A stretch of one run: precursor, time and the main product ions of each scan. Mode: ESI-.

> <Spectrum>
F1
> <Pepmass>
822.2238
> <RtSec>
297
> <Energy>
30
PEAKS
822.2216: 100%
822.3870: 7%
822.4648: 6%

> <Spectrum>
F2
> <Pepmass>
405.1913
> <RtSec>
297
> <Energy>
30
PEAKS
59.0175: 100%

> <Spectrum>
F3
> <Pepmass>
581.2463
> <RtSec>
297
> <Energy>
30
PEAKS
249.0528: 100%
378.0054: 99%
415.1618: 26%
417.0854: 26%
551.2938: 59%

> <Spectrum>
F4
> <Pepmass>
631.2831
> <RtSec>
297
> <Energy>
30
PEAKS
161.0422: 3%
168.0692: 2%
495.9593: 6%
631.2902: 100%

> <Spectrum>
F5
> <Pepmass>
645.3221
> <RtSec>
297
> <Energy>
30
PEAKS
539.2695: 65%
601.2868: 17%
601.3120: 23%
627.2927: 35%
627.3054: 29%
627.3287: 100%

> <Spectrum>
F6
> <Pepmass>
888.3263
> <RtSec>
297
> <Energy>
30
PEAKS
568.2826: 5%
766.3393: 6%
844.3568: 20%
888.3232: 100%

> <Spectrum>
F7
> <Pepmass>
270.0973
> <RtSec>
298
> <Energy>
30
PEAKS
81.0444: 100%

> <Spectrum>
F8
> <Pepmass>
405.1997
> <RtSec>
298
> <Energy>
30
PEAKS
103.0541: 58%
245.0483: 90%
301.1604: 100%
361.1695: 55%

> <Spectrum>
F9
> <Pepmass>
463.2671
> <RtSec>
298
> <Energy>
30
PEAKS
59.0131: 100%

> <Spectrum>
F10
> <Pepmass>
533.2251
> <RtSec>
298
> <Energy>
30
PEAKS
61.9886: 100%
134.0510: 4%
268.0877: 27%
489.2038: 14%

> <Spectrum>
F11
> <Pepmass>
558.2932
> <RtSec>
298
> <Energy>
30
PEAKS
514.2761: 100%

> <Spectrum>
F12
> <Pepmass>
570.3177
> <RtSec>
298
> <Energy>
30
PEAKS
301.1311: 29%
488.2638: 52%
570.3174: 100%

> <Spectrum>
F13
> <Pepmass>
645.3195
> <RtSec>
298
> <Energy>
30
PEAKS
539.2555: 67%
627.3138: 100%

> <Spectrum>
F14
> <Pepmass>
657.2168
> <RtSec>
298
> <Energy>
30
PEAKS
657.2205: 100%
657.2528: 10%
657.2814: 18%
657.3096: 10%
657.3715: 77%
657.5008: 33%

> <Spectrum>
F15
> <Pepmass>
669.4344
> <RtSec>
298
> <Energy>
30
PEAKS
651.3563: 7%
669.4263: 100%

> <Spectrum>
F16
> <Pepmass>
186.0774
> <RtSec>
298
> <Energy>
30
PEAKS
86.0286: 100%

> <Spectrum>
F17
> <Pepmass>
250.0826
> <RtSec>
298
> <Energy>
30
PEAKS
94.0378: 66%
213.9476: 100%

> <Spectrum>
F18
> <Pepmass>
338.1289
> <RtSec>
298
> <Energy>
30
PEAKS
58.9963: 41%
61.9889: 15%
158.0447: 44%
248.9724: 100%
248.9876: 36%

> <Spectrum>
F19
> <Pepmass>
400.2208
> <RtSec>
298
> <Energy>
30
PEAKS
400.2229: 100%

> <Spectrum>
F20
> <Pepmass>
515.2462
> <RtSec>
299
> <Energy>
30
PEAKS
515.2344: 25%
515.2783: 100%

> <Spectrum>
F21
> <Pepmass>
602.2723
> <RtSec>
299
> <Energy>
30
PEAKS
413.2096: 15%
510.2124: 4%
558.2589: 24%
602.2772: 100%

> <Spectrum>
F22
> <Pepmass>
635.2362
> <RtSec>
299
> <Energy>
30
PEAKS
268.0959: 100%

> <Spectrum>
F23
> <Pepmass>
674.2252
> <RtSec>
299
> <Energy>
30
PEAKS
61.9898: 52%
116.0690: 5%
630.3390: 21%
674.2269: 100%

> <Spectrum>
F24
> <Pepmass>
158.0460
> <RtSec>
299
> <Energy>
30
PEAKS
42.0037: 82%
61.9878: 100%

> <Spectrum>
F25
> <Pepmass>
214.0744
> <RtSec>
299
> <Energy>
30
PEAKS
42.0014: 50%
59.0158: 40%
94.0283: 100%
108.0442: 80%
110.0606: 27%

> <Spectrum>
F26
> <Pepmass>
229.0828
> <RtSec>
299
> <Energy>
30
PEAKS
82.0302: 18%
122.9689: 33%
127.0457: 100%
145.0609: 95%

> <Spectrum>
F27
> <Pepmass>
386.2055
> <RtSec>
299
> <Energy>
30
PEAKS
59.0131: 29%
61.9889: 66%
116.9308: 42%
128.0343: 43%
144.0778: 46%
244.0674: 100%
258.1499: 21%

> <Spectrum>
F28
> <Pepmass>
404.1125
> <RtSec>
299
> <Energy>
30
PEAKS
59.0156: 16%
142.0540: 100%
186.0777: 29%
201.0216: 10%

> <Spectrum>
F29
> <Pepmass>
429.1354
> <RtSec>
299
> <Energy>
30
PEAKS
61.9889: 100%

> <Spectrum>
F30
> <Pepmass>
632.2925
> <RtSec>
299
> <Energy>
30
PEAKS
202.0506: 5%
203.0611: 5%
265.1489: 100%
570.2234: 16%

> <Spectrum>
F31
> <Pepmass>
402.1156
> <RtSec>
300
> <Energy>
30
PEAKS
55.0193: 7%
61.9888: 32%
83.0182: 11%
142.0493: 100%
372.1852: 17%

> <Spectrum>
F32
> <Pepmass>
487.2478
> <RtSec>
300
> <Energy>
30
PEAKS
243.1453: 4%
443.2265: 100%
487.2510: 22%

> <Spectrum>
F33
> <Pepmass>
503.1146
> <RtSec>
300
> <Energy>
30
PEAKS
96.9607: 1%
282.0309: 2%
342.0375: 1%
402.0610: 5%
402.0844: 2%
459.2398: 1%
485.1207: 12%
503.1166: 100%

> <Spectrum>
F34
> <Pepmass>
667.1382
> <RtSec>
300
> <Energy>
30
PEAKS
649.2485: 1%
667.1438: 100%

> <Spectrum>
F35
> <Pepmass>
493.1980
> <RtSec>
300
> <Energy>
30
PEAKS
59.0132: 6%
61.9884: 7%
196.0532: 52%
222.7748: 25%
222.9460: 50%
223.9525: 12%
225.0542: 12%
225.1027: 37%
225.2590: 62%
227.0052: 100%
227.2342: 13%
386.2087: 16%
414.1646: 17%

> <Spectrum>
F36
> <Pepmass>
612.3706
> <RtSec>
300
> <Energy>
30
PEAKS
266.1544: 28%
371.1790: 7%
427.2675: 100%
428.2803: 50%
428.3026: 7%
568.3029: 41%

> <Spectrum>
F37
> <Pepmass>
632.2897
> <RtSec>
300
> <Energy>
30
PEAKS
202.0497: 7%
265.1430: 100%

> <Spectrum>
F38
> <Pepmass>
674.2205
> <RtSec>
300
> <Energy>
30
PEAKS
61.9890: 100%
614.3412: 63%
656.1270: 65%

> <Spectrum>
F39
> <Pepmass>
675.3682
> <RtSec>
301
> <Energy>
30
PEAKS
61.9896: 56%
428.2896: 4%
612.3713: 100%
631.2994: 8%
639.3134: 7%
675.3763: 25%

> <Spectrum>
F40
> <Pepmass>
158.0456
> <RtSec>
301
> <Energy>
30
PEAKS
61.9901: 100%

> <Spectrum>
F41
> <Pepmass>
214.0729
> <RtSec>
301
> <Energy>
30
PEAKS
59.0159: 100%
83.0467: 95%
110.0629: 55%

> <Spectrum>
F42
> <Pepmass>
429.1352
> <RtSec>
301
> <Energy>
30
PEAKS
61.9886: 100%

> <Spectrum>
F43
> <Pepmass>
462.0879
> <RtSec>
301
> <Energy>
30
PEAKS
59.0137: 6%
94.9799: 12%
241.0079: 6%
462.0909: 100%

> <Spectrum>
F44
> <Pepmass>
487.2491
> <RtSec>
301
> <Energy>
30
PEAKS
159.0765: 5%
229.1292: 6%
243.1379: 6%
243.1520: 4%
244.1393: 8%
443.2281: 100%
487.2564: 46%

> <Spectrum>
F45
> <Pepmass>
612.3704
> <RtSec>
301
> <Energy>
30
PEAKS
371.1898: 4%
371.2668: 4%
427.2620: 13%
427.2791: 12%
428.2857: 5%
499.3157: 7%
499.3372: 4%
526.2924: 4%
594.3795: 3%
612.3750: 100%

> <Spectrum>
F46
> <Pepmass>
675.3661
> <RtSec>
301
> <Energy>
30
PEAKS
61.9889: 86%
427.2688: 11%
612.3478: 20%
612.3749: 100%
675.3673: 46%

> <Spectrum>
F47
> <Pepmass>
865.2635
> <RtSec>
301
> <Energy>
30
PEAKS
847.2555: 100%

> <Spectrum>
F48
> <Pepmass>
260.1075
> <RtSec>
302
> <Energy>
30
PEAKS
83.0509: 6%
89.0146: 13%
114.0029: 11%
116.0744: 15%
145.0984: 100%
157.0820: 17%
218.0916: 82%

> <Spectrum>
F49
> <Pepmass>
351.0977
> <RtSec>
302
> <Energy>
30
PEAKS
42.0003: 5%
59.0166: 32%
291.0947: 24%
308.0804: 30%
308.0979: 89%
351.1020: 100%

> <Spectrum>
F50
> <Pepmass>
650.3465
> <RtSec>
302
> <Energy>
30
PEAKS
427.2677: 14%
428.2998: 3%
612.3765: 100%
612.4171: 6%
614.3812: 21%
614.4457: 5%
650.3531: 7%

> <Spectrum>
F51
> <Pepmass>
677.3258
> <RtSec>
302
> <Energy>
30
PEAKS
61.9883: 45%
63.9931: 5%
580.2552: 14%
585.2733: 6%
598.2521: 12%
614.3774: 56%
614.4127: 16%
615.2783: 26%
629.3015: 6%
642.2859: 24%
659.3085: 100%
660.2692: 6%

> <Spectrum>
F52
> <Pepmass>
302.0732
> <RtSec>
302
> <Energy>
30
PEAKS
59.0143: 7%
61.9895: 100%
161.0241: 19%

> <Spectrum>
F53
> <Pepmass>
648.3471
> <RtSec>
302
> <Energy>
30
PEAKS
427.2694: 7%
428.2866: 8%
499.3170: 3%
612.3763: 100%
648.3482: 12%

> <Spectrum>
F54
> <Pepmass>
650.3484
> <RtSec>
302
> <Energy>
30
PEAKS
427.2664: 7%
612.3725: 100%
614.3790: 7%
614.3995: 5%
650.3547: 13%

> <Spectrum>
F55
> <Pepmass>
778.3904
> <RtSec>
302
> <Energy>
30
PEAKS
778.3125: 26%
778.3934: 100%

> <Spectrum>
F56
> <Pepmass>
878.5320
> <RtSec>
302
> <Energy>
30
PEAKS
265.1484: 100%
613.3695: 7%
878.5283: 80%

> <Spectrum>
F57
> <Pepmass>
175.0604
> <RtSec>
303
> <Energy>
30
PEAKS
59.0154: 100%

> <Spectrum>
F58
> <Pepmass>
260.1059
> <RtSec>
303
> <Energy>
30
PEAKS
59.0154: 46%
145.1025: 36%
155.0817: 100%
157.0856: 50%

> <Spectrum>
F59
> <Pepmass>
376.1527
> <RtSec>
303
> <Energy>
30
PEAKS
148.0490: 33%
222.1073: 29%
341.1109: 100%

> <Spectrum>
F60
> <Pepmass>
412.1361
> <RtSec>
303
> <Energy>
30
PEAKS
78.9576: 3%
152.9966: 100%
325.1108: 59%

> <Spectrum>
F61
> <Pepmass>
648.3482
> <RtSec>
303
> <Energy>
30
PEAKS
427.2648: 10%
612.3734: 100%
648.3418: 7%

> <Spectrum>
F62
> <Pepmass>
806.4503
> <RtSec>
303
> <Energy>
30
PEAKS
193.0722: 38%
610.4297: 11%
612.3485: 15%
612.3777: 100%

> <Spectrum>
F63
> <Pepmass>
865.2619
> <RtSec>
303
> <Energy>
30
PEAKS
612.3537: 2%
789.2381: 1%
789.2677: 1%
847.2659: 3%
865.2725: 100%

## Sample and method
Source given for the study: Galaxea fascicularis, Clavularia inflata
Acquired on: ABI Sciex 6600 TripleTOF
Study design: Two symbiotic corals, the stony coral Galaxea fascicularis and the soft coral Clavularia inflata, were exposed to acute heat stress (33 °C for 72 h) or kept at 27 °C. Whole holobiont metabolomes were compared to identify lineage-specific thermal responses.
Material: whole coral holobiont
Treatment: heat stress (33 °C)
Time: 72 h
Method: HILIC, negative mode
Data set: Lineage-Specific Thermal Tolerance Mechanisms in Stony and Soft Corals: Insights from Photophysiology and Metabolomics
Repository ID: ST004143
